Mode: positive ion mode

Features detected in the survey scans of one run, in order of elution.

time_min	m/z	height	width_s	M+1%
17.08	536.515	4.3e1	11	-
17.08	579.568	3.1e1	3	-
17.08	692.699	2.6e1	4	-
17.08	543.452	1.7e1	5	-
17.09	562.519	3.8e1	3	-
17.09	522.512	2.9e1	10	-
17.09	714.674	2.0e1	9	-
17.09	495.468	1.2e1	4	-
17.10	534.506	3.6e1	3	-
17.10	577.547	3.1e1	6	-
17.10	651.659	3.1e1	6	-
17.10	663.655	2.8e1	5	-
17.10	537.503	2.8e1	4	-
17.10	571.492	2.5e1	5	-
17.10	752.518	2.0e1	4	-
17.10	559.498	1.9e1	7	-
17.10	414.284	1.3e1	5	-
17.10	742.717	1.3e1	7	-
17.11	624.628	4.5e1	5	-
17.11	621.608	4.4e1	7	-
17.11	273.173	4.1e1	22	-
17.11	688.681	4.1e1	3	-
17.11	565.543	3.4e1	11	-
17.11	639.630	2.4e1	6	-
17.11	215.124	2.1e1	3	-
17.11	545.485	1.9e1	5	-
17.11	544.486	1.4e1	5	-
17.11	722.675	1.4e1	4	-
17.11	743.482	1.3e1	5	-
17.11	713.685	1.3e1	7	-
17.11	468.439	9.6e0	6	-
17.12	686.460	3.6e1	4	-
17.12	581.575	3.4e1	8	-
17.12	670.609	2.6e1	5	-
17.12	561.501	2.4e1	5	-
17.12	498.506	2.2e1	9	-
17.12	229.145	1.3e1	6	-
17.12	680.476	1.1e1	4	-
17.12	112.117	1.1e1	6	-
17.12	478.440	1.0e1	3	-
17.12	765.553	3.8e1	7	-
17.12	565.558	3.5e1	8	-
17.12	709.512	3.4e1	6	-
17.12	678.693	3.3e1	5	-
17.12	523.498	2.5e1	7	-
17.12	250.184	2.2e1	5	-
17.13	690.679	3.3e1	8	-
17.13	686.638	2.8e1	7	-
17.13	631.578	2.7e1	3	-
17.13	215.130	2.1e1	6	-
17.13	684.632	2.1e1	5	-
17.13	514.547	8.1e0	4	-
17.13	472.486	5.1e0	5	-
17.14	630.594	4.4e1	11	-
17.14	512.514	3.4e1	8	-
17.14	525.519	2.8e1	3	-
17.14	672.626	2.7e1	4	-
17.14	694.689	2.3e1	10	-
17.14	518.455	2.1e1	7	-
17.14	304.981	1.7e1	7	-
17.14	136.022	1.6e1	6	-
17.14	516.439	1.4e1	4	-
17.14	149.934	7.8e0	3	-
17.15	539.529	3.5e1	10	-
17.15	563.540	3.3e1	8	-
17.15	103.959	3.1e1	9	-
17.15	521.479	1.8e1	5	-
17.15	171.154	9.2e0	5	-
17.16	623.623	3.0e1	8	-
17.16	597.614	2.4e1	4	-
17.16	682.629	2.3e1	5	-
17.16	504.452	1.5e1	4	-
17.17	652.674	3.2e1	5	-
17.17	391.287	3.0e1	12	-
17.17	355.288	2.9e1	5	-
17.17	419.320	2.8e1	7	-
17.17	649.652	2.8e1	4	-
17.17	443.329	2.7e1	3	-
17.17	675.654	2.1e1	2	-
17.17	615.548	2.1e1	8	-
17.17	542.557	1.8e1	6	-
17.17	710.673	1.7e1	5	-
17.17	569.482	1.0e1	3	-
17.17	591.571	3.8e1	4	-
17.17	593.592	3.8e1	4	-
17.17	684.205	3.8e1	5	-
17.17	551.527	3.5e1	11	-
17.17	265.970	2.9e1	5	-
17.17	581.592	2.8e1	4	-
17.17	558.502	2.3e1	5	-
17.17	584.502	1.3e1	2	-
17.18	588.545	4.5e1	8	-
17.18	638.647	4.4e1	9	-
17.18	605.577	3.4e1	12	-
17.18	537.519	2.9e1	5	-
17.18	631.603	2.9e1	11	-
17.18	563.530	2.9e1	11	-
17.18	487.362	2.8e1	5	-
17.18	572.519	2.8e1	4	-
17.18	679.685	1.7e1	3	-
17.18	698.223	1.6e1	6	-
17.18	730.735	1.5e1	3	-
17.18	105.955	1.3e1	9	-
17.19	526.540	3.8e1	6	-
17.19	441.305	3.4e1	8	-
17.19	684.647	2.6e1	7	-
17.19	642.593	2.2e1	3	-
17.19	509.481	2.1e1	5	-
17.19	438.396	1.7e1	4	-
17.19	480.444	1.4e1	4	-
17.20	524.525	4.2e1	11	-
17.20	399.309	3.2e1	10	-
17.20	559.505	1.9e1	5	-
17.20	689.671	1.9e1	6	-
17.20	639.669	1.8e1	4	-
17.21	182.192	3.9e1	6	-
17.21	549.518	3.3e1	9	-
17.21	628.586	3.1e1	5	-
17.21	587.526	2.6e1	4	-
17.21	656.603	2.4e1	4	-
17.21	686.205	1.9e1	3	-
17.22	616.589	3.9e1	8	-
17.22	443.338	3.4e1	3	-
17.22	508.483	3.3e1	5	-
17.22	546.494	2.7e1	3	-
17.22	678.681	3.3e1	6	-
17.22	602.551	3.2e1	6	-
17.22	526.429	2.2e1	5	-
17.22	718.718	2.1e1	6	-
17.22	657.589	2.0e1	7	-
17.22	494.480	1.8e1	5	-
17.22	731.742	1.1e1	8	-
17.23	658.609	4.2e1	4	-
17.23	670.619	2.8e1	5	-
17.23	692.707	2.7e1	6	-
17.23	573.517	2.5e1	6	-
17.23	705.695	1.9e1	5	-
17.23	758.708	1.6e1	4	-
17.23	545.463	1.3e1	5	-
17.23	173.077	8.1e0	8	-
17.24	524.508	3.8e1	9	-
17.24	413.273	3.4e1	3	-
17.24	637.641	3.1e1	7	-
17.24	668.622	2.3e1	6	-
17.24	563.508	2.3e1	4	-
17.24	671.611	1.4e1	4	-
17.24	485.388	9.9e0	4	-
17.25	628.577	3.7e1	11	-
17.25	644.620	3.4e1	3	-
17.25	609.614	3.4e1	7	-
17.25	700.664	3.2e1	3	-
17.25	633.612	2.8e1	6	-
17.25	589.542	2.7e1	6	-
17.25	498.504	2.1e1	5	-
17.25	149.929	7.1e0	3	-
17.26	526.529	3.8e1	5	-
17.26	129.991	2.4e1	14	-
17.26	720.714	1.9e1	6	-
17.26	452.396	1.3e1	4	-
17.26	742.721	1.2e1	8	-
17.26	763.512	1.2e1	7	-
17.26	770.758	1.1e1	4	-
17.26	729.699	1.1e1	4	-
17.27	570.461	2.5e1	5	-
17.27	355.283	2.3e1	5	-
17.27	584.501	1.7e1	4	-
17.27	683.646	1.2e1	5	-
17.27	456.465	1.1e1	9	-
17.27	430.922	1.0e1	5	-
17.27	315.178	9.1e0	4	-
17.28	534.495	3.6e1	6	-
17.28	226.955	3.4e1	11	-
17.28	661.630	2.4e1	5	-
17.28	507.461	2.2e1	7	-
17.28	488.370	1.8e1	3	-
17.28	615.554	1.7e1	4	-
17.28	494.461	1.6e1	4	-
17.28	513.527	1.3e1	7	-
17.28	762.755	9.1e0	3	-
17.28	690.676	3.6e1	12	-
17.28	607.601	3.3e1	19	-
17.28	158.967	2.7e1	5	-
17.28	675.645	2.7e1	5	-
17.28	547.492	2.2e1	5	-
17.28	504.449	1.4e1	4	-
17.29	413.279	3.6e1	6	-
17.29	712.676	1.6e1	5	-
17.30	577.546	3.8e1	8	-
17.30	647.631	3.2e1	8	-
17.30	593.580	3.0e1	7	-
17.30	558.496	2.1e1	3	-
17.30	756.730	1.4e1	4	-
17.31	536.521	3.8e1	6	-
17.31	587.530	2.2e1	5	-
17.31	698.639	2.0e1	10	-
17.31	533.473	1.6e1	6	-
17.32	652.665	4.1e1	6	-
17.32	487.362	3.4e1	7	-
17.32	687.656	2.3e1	3	-
17.33	623.622	3.8e1	6	-
17.33	526.519	3.6e1	5	-
17.33	574.536	3.5e1	6	-
17.33	549.510	3.3e1	5	-
17.33	443.338	3.3e1	5	-
17.33	633.602	2.8e1	9	-
17.33	734.722	2.1e1	4	-
17.33	591.561	3.5e1	10	-
17.33	563.535	3.0e1	4	-
17.33	573.506	2.8e1	8	-
17.33	544.473	1.8e1	5	-
17.34	635.622	3.3e1	7	-
17.34	265.967	3.2e1	5	-
17.34	507.473	1.7e1	5	-
17.34	776.752	1.6e1	2	-
17.35	562.542	4.4e1	4	-
17.35	557.458	1.7e1	5	-
17.35	393.296	1.7e1	4	-
17.36	658.620	3.9e1	8	-
17.36	664.671	3.8e1	7	-
17.36	102.095	2.2e1	18	-
17.36	689.697	1.8e1	4	-
17.36	585.511	1.6e1	5	-
17.36	513.521	1.3e1	3	-
17.36	741.739	7.8e0	4	-
17.37	659.614	3.1e1	5	-
17.37	539.531	2.8e1	4	-
17.37	546.498	2.6e1	6	-
17.37	506.468	1.9e1	3	-
17.37	419.315	1.1e1	5	-
17.38	637.636	3.4e1	8	-
17.38	663.659	3.3e1	6	-
17.38	631.593	2.4e1	5	-
17.38	704.690	2.1e1	5	-
17.38	441.303	1.9e1	6	-
17.39	665.671	2.6e1	5	-
17.39	571.485	2.1e1	5	-
17.39	701.690	1.8e1	3	-
17.39	579.562	3.5e1	5	-
17.39	577.553	2.4e1	3	-
17.39	549.519	2.3e1	4	-
17.39	691.685	2.2e1	6	-
17.39	170.101	1.4e1	11	-
17.39	519.461	1.3e1	3	-
17.40	581.576	3.6e1	12	-
17.40	589.553	3.3e1	6	-
17.40	670.624	2.7e1	9	-
17.40	535.495	2.4e1	4	-
17.40	626.623	2.2e1	4	-
17.40	158.970	2.2e1	4	-
17.41	611.614	3.5e1	9	-
17.41	661.648	2.9e1	8	-
17.41	103.959	2.5e1	15	-
17.41	726.677	1.6e1	3	-
17.41	331.221	1.0e1	5	-
17.42	574.521	3.1e1	7	-
17.42	443.338	2.7e1	5	-
17.42	702.680	2.7e1	5	-
17.42	399.306	2.4e1	5	-
17.42	659.600	2.3e1	4	-
17.42	677.671	2.1e1	5	-
17.42	355.289	1.9e1	5	-
17.42	556.480	1.4e1	5	-
17.43	524.519	4.3e1	18	-
17.43	593.581	3.5e1	4	-
17.43	556.584	2.5e1	10	-
17.44	688.657	2.9e1	8	-
17.44	506.465	2.0e1	5	-
17.44	584.501	1.9e1	7	-
17.44	511.497	1.7e1	3	-
17.44	701.657	1.7e1	7	-
17.44	588.535	3.4e1	7	-
17.44	537.516	3.0e1	10	-
17.44	647.625	2.7e1	6	-
17.44	575.532	2.6e1	6	-
17.44	413.275	2.5e1	3	-
17.44	545.481	2.3e1	3	-
17.44	532.486	2.3e1	5	-
17.44	673.633	2.1e1	4	-
17.45	596.608	4.3e1	4	-
17.45	652.651	3.8e1	6	-
17.45	563.527	3.0e1	5	-
17.45	642.590	2.6e1	7	-
17.45	129.992	2.3e1	6	-
17.45	569.581	2.0e1	4	-
17.45	500.518	1.6e1	11	-
17.45	494.478	1.3e1	5	-
17.46	619.607	2.6e1	4	-
17.46	511.512	1.9e1	5	-
17.47	638.643	4.1e1	4	-
17.47	602.563	4.0e1	20	-
17.47	656.610	3.7e1	11	-
17.47	182.196	3.7e1	8	-
17.48	393.300	1.0e1	4	-
17.49	158.968	3.1e1	8	-
17.49	512.511	2.7e1	3	-
17.49	542.564	2.5e1	10	-
17.49	716.680	2.1e1	4	-
17.49	259.151	1.8e1	4	-
17.50	508.485	2.8e1	11	-
17.50	553.551	2.6e1	6	-
17.50	700.658	2.3e1	3	-
17.50	678.679	4.1e1	10	-
17.50	690.686	3.8e1	7	-
17.50	540.557	3.8e1	3	46
17.50	686.658	2.5e1	5	-
17.50	443.327	2.0e1	5	-
17.50	105.961	1.7e1	2	-
17.50	707.705	1.7e1	3	-
17.50	668.618	1.6e1	3	-
17.50	583.492	1.5e1	5	-
17.51	522.504	3.0e1	5	-
17.51	649.645	2.9e1	9	-
17.51	589.549	2.8e1	4	-
17.51	561.515	2.7e1	2	-
17.51	498.504	2.5e1	12	-
17.51	600.531	2.5e1	3	-
17.51	217.107	2.4e1	5	-
17.51	229.145	1.9e1	4	-
17.51	507.467	1.7e1	5	-
17.51	478.440	1.5e1	13	-
17.51	719.716	1.2e1	4	-
17.51	667.704	1.1e1	4	-
17.52	644.606	4.2e1	18	-
17.52	549.518	3.5e1	4	-
17.52	567.563	3.2e1	5	-
17.52	779.738	8.6e0	6	-
17.53	625.641	2.2e1	7	-
17.53	584.494	2.1e1	3	-
17.54	672.647	4.4e1	5	-
17.54	666.660	3.9e1	8	-
17.54	567.574	2.8e1	7	-
17.54	708.722	2.1e1	5	-
17.54	533.474	2.1e1	4	-
17.54	406.338	1.9e1	8	-
17.55	607.587	2.8e1	3	-
17.55	704.691	2.5e1	5	-
17.55	617.573	2.3e1	10	-
17.55	509.489	2.0e1	4	-
17.55	494.476	1.4e1	3	-
17.55	653.686	1.3e1	4	-
17.55	503.438	1.1e1	6	-
17.56	304.981	1.2e1	2	-
17.56	111.017	1.0e1	6	-
17.57	546.496	2.3e1	5	-
17.57	506.469	1.7e1	7	-
17.57	570.481	1.6e1	5	-
17.57	571.601	1.3e1	4	-
17.57	124.088	1.2e1	8	-
17.58	658.624	3.3e1	8	-
17.58	482.473	2.2e1	4	-
17.58	643.587	1.3e1	5	-
17.58	527.539	9.3e0	5	-
17.58	147.936	7.1e0	5	-
17.59	413.276	3.4e1	3	-
17.59	637.647	2.9e1	6	-
17.59	232.018	1.3e1	4	-
17.59	190.992	1.1e1	4	-
17.60	648.629	4.5e1	2	-
17.60	217.110	2.5e1	4	-
17.60	510.495	2.3e1	4	-
17.60	689.677	2.0e1	3	-
17.60	301.162	1.9e1	3	-
17.60	737.776	8.1e0	4	-
17.61	565.546	2.8e1	2	-
17.61	496.479	2.2e1	6	-
17.61	494.468	2.0e1	3	-
17.61	598.630	1.9e1	5	-
17.61	734.786	4.0e1	6	-
17.61	534.502	3.5e1	5	-
17.61	647.623	2.7e1	7	-
17.61	700.650	2.4e1	5	-
17.61	145.989	1.9e1	6	-
17.61	712.653	1.6e1	6	-
17.62	664.660	3.9e1	4	-
17.62	129.994	3.3e1	5	-
17.62	716.716	2.2e1	4	-
17.62	518.465	1.8e1	6	-
17.63	672.631	2.3e1	4	-
17.63	572.519	2.1e1	3	-
17.64	642.588	3.3e1	10	-
17.64	553.548	2.6e1	6	-
17.64	661.653	2.3e1	4	-
17.64	870.784	2.1e1	5	-
17.64	682.672	1.9e1	5	-
17.64	938.752	1.9e1	4	-
17.64	493.453	1.3e1	4	-
17.64	834.724	1.2e1	4	-
17.65	770.853	4.3e1	3	-
17.65	645.598	2.7e1	7	-
17.65	136.024	9.1e0	7	-
17.66	469.927	4.1e1	6	-
17.66	536.515	4.1e1	21	-
17.66	605.893	3.6e1	6	-
17.66	401.947	3.3e1	10	-
17.66	673.898	2.3e1	7	-
17.66	527.524	2.1e1	5	-
17.66	773.809	2.1e1	5	-
17.66	482.471	2.0e1	4	-
17.66	705.702	1.6e1	4	-
17.66	841.790	1.3e1	4	-
